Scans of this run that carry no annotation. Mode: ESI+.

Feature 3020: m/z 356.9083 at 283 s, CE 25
90.9770[60]|158.9640[5]|220.9341[100]|288.9214[45]

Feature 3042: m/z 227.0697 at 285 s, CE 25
84.9601[24]|90.9770[100]|125.9862[13]|143.9966[19]|158.9638[16]|163.0274[6]

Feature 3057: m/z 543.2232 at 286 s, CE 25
301.1404[11]|413.2653[100]

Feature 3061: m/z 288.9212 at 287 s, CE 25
90.9770[100]|220.9341[58]

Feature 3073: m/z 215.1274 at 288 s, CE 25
84.9600[9]|95.0858[100]|109.1012[28]|113.0597[9]|123.0807[14]|127.0753[9]|131.0858[10]|132.9025[10]|133.1014[26]|137.0596[30]|141.0904[9]|145.1009[12]|151.1117[15]|151.9402[10]|155.0702[17]|155.1065[14]|159.1170[11]|161.1325[12]|173.0808[17]|173.1171[18]|179.1438[10]|215.1260[75]

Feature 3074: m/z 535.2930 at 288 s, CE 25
80.9482[7]|90.9770[22]|222.9903[8]|241.0027[13]|262.9220[43]|267.9551[6]|268.9594[10]|299.0613[17]|301.1408[6]|317.1068[9]|330.8455[8]|330.9102[6]|335.1158[89]|335.1568[7]|353.1271[100]|358.1331[14]|376.1430[8]|381.1239[9]|413.2649[55]|475.2387[33]|493.2477[6]|516.2604[8]

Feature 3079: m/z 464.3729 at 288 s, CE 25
86.0966[25]|90.9770[100]|124.9992[28]|166.1095[18]|171.1376[24]|214.8236[42]|214.8443[26]|282.9042[32]|350.8924[26]

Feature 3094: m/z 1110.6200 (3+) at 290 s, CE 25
86.0969[18]|120.0806[10]|159.0915[27]|175.1187[9]|586.3087[100]|587.3120[35]|615.3405[7]|615.8343[6]|699.3944[24]|700.3922[11]|707.3975[8]|707.8956[11]|770.4271[13]|780.9336[8]|799.4005[5]|871.4736[10]|958.5038[16]|959.5084[14]|1057.5892[17]|1058.5803[8]|1117.5728[5]|1298.7217[6]

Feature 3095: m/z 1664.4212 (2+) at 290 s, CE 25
79.9024[20]|137.5392[15]|197.2763[17]|215.7839[37]|274.9368[15]|284.7194[16]|307.4351[18]|586.3088[100]|876.6872[16]|1065.3680[19]|1407.6123[19]

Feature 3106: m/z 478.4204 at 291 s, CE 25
88.1124[100]|90.9768[4]|194.9350[5]|200.2004[48]|214.0841[6]|262.9218[12]|478.4229[82]

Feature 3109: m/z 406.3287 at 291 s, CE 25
80.9482[10]|82.9448[9]|89.0592[7]|90.9771[41]|151.0962[17]|220.9340[14]|271.2365[8]|360.3226[98]|406.3270[100]

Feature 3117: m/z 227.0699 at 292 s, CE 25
84.9601[21]|90.9770[100]|125.9862[11]|143.9966[18]|158.9638[18]|163.0275[6]

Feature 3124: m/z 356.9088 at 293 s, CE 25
90.9770[61]|220.9342[100]|288.9214[45]

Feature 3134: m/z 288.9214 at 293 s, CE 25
90.9769[100]|220.9340[61]

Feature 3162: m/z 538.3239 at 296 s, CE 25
80.9485[1]|90.9769[2]|104.1072[22]|124.9374[2]|167.9794[29]|172.1151[1]|184.0733[2]|196.1121[1]|220.9340[2]|288.9210[2]|299.0616[2]|301.0589[2]|477.2701[7]|495.2805[7]|538.3248[100]

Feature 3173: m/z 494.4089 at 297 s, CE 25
322.3461[100]|340.3568[54]|420.3223[9]|449.3527[7]|476.3491[34]

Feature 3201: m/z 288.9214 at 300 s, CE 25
90.9769[100]|220.9341[57]

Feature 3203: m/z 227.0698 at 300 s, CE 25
84.9601[22]|90.9769[100]|125.9861[11]|143.9965[19]|158.9637[18]|163.0274[6]

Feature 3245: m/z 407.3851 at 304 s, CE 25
90.9765[1]|149.0237[1]|351.3226[1]|407.3847[100]

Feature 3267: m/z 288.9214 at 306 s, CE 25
90.9769[100]|220.9341[55]

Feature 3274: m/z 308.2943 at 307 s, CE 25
90.9769[22]|95.0857[1]|158.9631[2]|204.0879[4]|218.8936[1]|220.9043[1]|240.9028[1]|242.9071[1]|258.8935[1]|285.0280[7]|291.1941[2]|308.2941[100]

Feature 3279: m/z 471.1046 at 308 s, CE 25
80.9479[2]|90.9769[5]|116.0529[13]|128.1428[3]|172.1149[26]|220.9344[5]|262.9214[2]|284.0188[1]|286.0352[7]|288.9211[4]|294.8795[1]|471.1043[100]

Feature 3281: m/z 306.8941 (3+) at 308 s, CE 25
90.9769[100]|158.9640[9]|216.8984[8]|238.9069[21]|260.8875[8]|289.1779[9]

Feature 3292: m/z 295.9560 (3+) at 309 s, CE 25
80.9480[5]|90.9769[100]|228.0362[7]|278.2191[10]|279.2306[12]

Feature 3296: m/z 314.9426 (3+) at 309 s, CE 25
90.9768[20]|121.1012[9]|139.1117[18]|178.9581[8]|184.8887[8]|185.1165[15]|203.1277[79]|206.9105[7]|224.9215[9]|232.8904[14]|246.8596[17]|246.9442[14]|250.9007[75]|259.1898[48]|264.8694[19]|268.9105[100]|273.9144[17]|280.2355[21]|286.9207[10]|291.9264[16]|292.9479[7]|298.2448[28]

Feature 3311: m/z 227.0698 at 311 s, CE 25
84.9600[22]|90.9769[100]|125.9861[12]|143.9965[18]|158.9637[17]|163.0273[6]

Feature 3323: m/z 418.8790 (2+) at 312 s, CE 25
75.0444[16]|85.1015[25]|90.9769[67]|131.0703[7]|133.0861[4]|149.0233[20]|149.0809[7]|214.8419[5]|220.9340[48]|282.9045[86]|288.9196[22]|300.9152[23]|323.9315[9]|342.9629[6]|350.8918[100]|391.9174[4]

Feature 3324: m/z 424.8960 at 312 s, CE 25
90.9769[57]|96.9221[4]|220.9340[100]|288.9212[79]|356.8502[4]

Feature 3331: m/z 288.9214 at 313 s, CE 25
90.9769[100]|220.9340[57]

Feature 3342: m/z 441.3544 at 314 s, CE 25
441.3539[100]

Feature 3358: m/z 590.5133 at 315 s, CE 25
80.9480[2]|87.0441[1]|90.9768[6]|184.0003[2]|216.0315[3]|219.1739[10]|220.9347[2]|305.2112[2]|312.3255[30]|324.8916[3]|386.8631[4]|404.8748[4]|454.8518[10]|590.5128[100]

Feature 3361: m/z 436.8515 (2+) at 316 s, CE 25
75.0442[7]|82.9454[5]|90.9770[51]|131.0701[9]|133.0857[6]|135.4605[5]|149.0233[38]|149.0799[4]|167.0338[13]|167.0921[5]|215.0429[6]|220.9342[100]|288.9214[89]|300.8940[7]|349.8031[4]|419.3698[5]

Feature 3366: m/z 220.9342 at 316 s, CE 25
90.9769[100]

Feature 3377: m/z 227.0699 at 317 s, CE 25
84.9601[21]|90.9769[100]|125.9862[11]|143.9966[17]|158.9637[17]|163.0274[6]

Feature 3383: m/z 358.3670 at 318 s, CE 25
80.9480[2]|90.9770[7]|95.0855[1]|130.8901[1]|161.0171[1]|168.9631[2]|190.1986[1]|213.9082[2]|220.9342[2]|221.9379[2]|226.0687[1]|298.8767[4]|301.8141[1]|339.9048[1]|358.3673[100]

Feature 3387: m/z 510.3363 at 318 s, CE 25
80.9481[1]|90.9770[3]|158.9633[1]|216.2002[1]|220.9336[2]|222.1253[1]|226.9516[1]|272.1060[1]|278.8542[1]|283.1722[1]|288.9212[2]|306.8931[1]|318.8987[1]|510.3359[100]

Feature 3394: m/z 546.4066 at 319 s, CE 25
80.9484[14]|90.9772[32]|194.9358[25]|213.7619[31]|262.2522[13]|262.9216[100]|345.1521[12]|348.8717[13]|350.8936[12]|410.8523[18]|481.8181[21]

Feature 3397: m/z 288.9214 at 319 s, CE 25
90.9769[100]|220.9340[62]

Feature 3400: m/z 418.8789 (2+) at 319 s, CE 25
75.0445[5]|85.1015[18]|90.9770[66]|149.0234[20]|153.0544[5]|214.8324[4]|220.9340[45]|282.9045[86]|288.9218[21]|300.9147[21]|323.9313[9]|342.9622[5]|350.8916[100]|362.1958[10]|363.1991[20]|391.9152[5]

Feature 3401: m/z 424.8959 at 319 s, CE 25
90.9769[56]|213.9183[7]|220.9339[100]|288.9211[69]|378.8388[5]

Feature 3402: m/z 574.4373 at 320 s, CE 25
102.1279[100]|220.9345[4]|288.9221[5]|534.0347[6]

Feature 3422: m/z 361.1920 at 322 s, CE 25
249.0670[29]|305.1294[82]|361.1918[100]

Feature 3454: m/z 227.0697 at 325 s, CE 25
84.9601[25]|90.9769[100]|125.9861[12]|143.9965[19]|158.9637[17]|163.0275[6]|167.0124[4]

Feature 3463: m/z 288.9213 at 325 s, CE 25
90.9769[100]|220.9340[54]

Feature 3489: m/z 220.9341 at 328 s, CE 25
90.9769[100]

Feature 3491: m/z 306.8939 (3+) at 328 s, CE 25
90.9770[100]|158.9639[10]|216.8983[8]|238.9069[22]|260.8878[8]|289.1780[8]

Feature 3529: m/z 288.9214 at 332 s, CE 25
90.9769[100]|220.9340[59]

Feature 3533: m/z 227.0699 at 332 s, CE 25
84.9600[23]|90.9769[100]|125.9862[11]|143.9965[17]|158.9638[16]|163.0274[4]

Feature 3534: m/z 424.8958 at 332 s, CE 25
90.9769[58]|95.0856[5]|158.9635[4]|220.9341[100]|288.9212[71]

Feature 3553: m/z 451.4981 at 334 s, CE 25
89.0599[1]|90.9769[2]|145.1218[1]|155.0701[1]|163.1324[2]|217.1069[1]|317.1953[1]|451.4980[100]

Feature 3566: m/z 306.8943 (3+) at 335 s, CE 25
90.9770[100]|158.9639[10]|216.8986[8]|238.9068[22]|260.8873[9]|289.1784[9]

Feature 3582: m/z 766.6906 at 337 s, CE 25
85.9092[11]|90.9771[21]|95.0855[20]|184.0733[100]|209.8784[13]|288.9210[17]|330.8639[14]|467.4131[75]|493.4264[26]|521.4558[29]|549.4895[33]|577.5178[45]

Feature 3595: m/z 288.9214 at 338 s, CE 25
90.9769[100]|220.9340[57]

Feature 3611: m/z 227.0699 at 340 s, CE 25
84.9601[23]|90.9769[100]|102.9705[4]|125.0960[4]|125.9861[11]|143.9966[19]|158.9638[16]|163.0272[6]

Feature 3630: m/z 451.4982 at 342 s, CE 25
89.0598[2]|90.9768[2]|145.1219[1]|155.0694[1]|163.1322[2]|217.1070[1]|255.1582[1]|306.0850[1]|317.1966[1]|338.8060[1]|451.4979[100]

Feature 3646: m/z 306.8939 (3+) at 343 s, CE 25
90.9770[100]|158.9638[9]|216.8996[7]|238.9072[22]|260.8865[7]|289.1790[10]

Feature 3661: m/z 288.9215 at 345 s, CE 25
90.9769[100]|220.9341[57]

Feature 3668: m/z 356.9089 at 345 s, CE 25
90.9770[60]|220.9341[100]|288.9214[46]

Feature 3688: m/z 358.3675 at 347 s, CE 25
75.1078[1]|81.0699[1]|90.9769[6]|116.0522[1]|135.1162[1]|140.1663[1]|168.9627[1]|204.8768[1]|216.0832[1]|220.9347[2]|221.9371[1]|248.9022[1]|290.9244[1]|290.9764[1]|297.2341[1]|298.8776[4]|330.8951[1]|358.3676[100]

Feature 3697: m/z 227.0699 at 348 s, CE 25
84.9601[28]|90.9770[100]|102.9704[4]|125.9862[13]|143.9966[22]|158.9637[17]|163.0276[7]|167.0126[4]

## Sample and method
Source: Homo sapiens
Mass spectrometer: ABI Sciex 6600 TripleTOF
This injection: material: Cultured cells; genotype: circLARP2 knockout; strain: PLC/PRF/5 (PLC) hepatocellular carcinoma cell line; chromatography: HILIC; ACQUITY UPLC BEH Amide (100 x 2.1mm,1.7um)
Title: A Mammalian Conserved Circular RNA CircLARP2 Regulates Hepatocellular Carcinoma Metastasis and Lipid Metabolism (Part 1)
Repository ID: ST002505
